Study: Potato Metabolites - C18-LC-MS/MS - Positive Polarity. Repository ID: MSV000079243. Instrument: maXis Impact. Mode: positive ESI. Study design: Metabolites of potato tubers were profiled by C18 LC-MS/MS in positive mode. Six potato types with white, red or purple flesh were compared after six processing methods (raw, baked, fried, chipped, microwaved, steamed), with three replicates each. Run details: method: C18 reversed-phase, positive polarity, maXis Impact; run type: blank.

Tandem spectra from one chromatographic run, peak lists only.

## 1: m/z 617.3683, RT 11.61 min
"m/z","Abundance"
"135.0429","47"
"145.0535","43"
"247.9255","47"
"261.0366","44"
"371.9813","60"
"393.9723","69"
"477.9980","93"
"539.0636","55"
"540.0027","100"
"558.0179","94"

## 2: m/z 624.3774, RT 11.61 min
"m/z","Abundance"
"393.9699","5"
"455.9864","4"
"475.9932","3"
"477.9901","6"
"540.0052","15"
"541.0067","3"
"558.0182","7"
"622.0278","100"

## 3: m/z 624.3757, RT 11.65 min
"m/z","Abundance"
"331.9533","3"
"393.9710","5"
"475.9915","5"
"477.9866","5"
"540.0045","13"
"558.0143","5"
"622.0281","100"

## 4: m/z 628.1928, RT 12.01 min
"m/z","Abundance"
"223.0629","51"
"225.0424","24"
"266.9974","25"
"281.0528","32"
"285.0098","34"
"286.0085","24"
"299.0618","39"
"355.0679","100"
"356.0699","44"
"371.1039","35"

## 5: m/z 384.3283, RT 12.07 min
"m/z","Abundance"
"112.0772","9"
"116.9732","13"
"147.1178","8"
"153.0661","8"
"176.9705","7"
"202.0430","6"
"216.1143","8"
"227.1606","6"
"327.3285","6"
"384.3281","100"

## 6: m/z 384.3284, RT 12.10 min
"m/z","Abundance"
"109.1122","12"
"134.0096","10"
"145.1013","8"
"199.0274","11"
"213.0299","8"
"219.0825","8"
"269.9572","7"
"349.2942","7"
"382.3358","12"
"384.3311","100"

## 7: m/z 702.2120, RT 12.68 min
"m/z","Abundance"
"223.0643","38"
"285.0085","31"
"299.0625","43"
"341.0172","27"
"355.0721","100"
"356.0707","29"
"359.0257","23"
"360.0257","24"
"429.0927","32"
"431.0914","23"

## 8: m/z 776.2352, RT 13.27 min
"m/z","Abundance"
"223.0632","44"
"281.0495","44"
"285.0093","52"
"299.0608","31"
"355.0713","100"
"356.0686","35"
"357.0695","35"
"359.0298","32"
"371.1047","27"
"429.0879","38"

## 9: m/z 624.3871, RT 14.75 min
"m/z","Abundance"
"107.9689","6"
"351.9648","7"
"354.9386","6"
"393.9753","6"
"455.9886","9"
"475.9920","6"
"477.9935","9"
"540.0008","17"
"558.0243","9"
"622.0293","100"
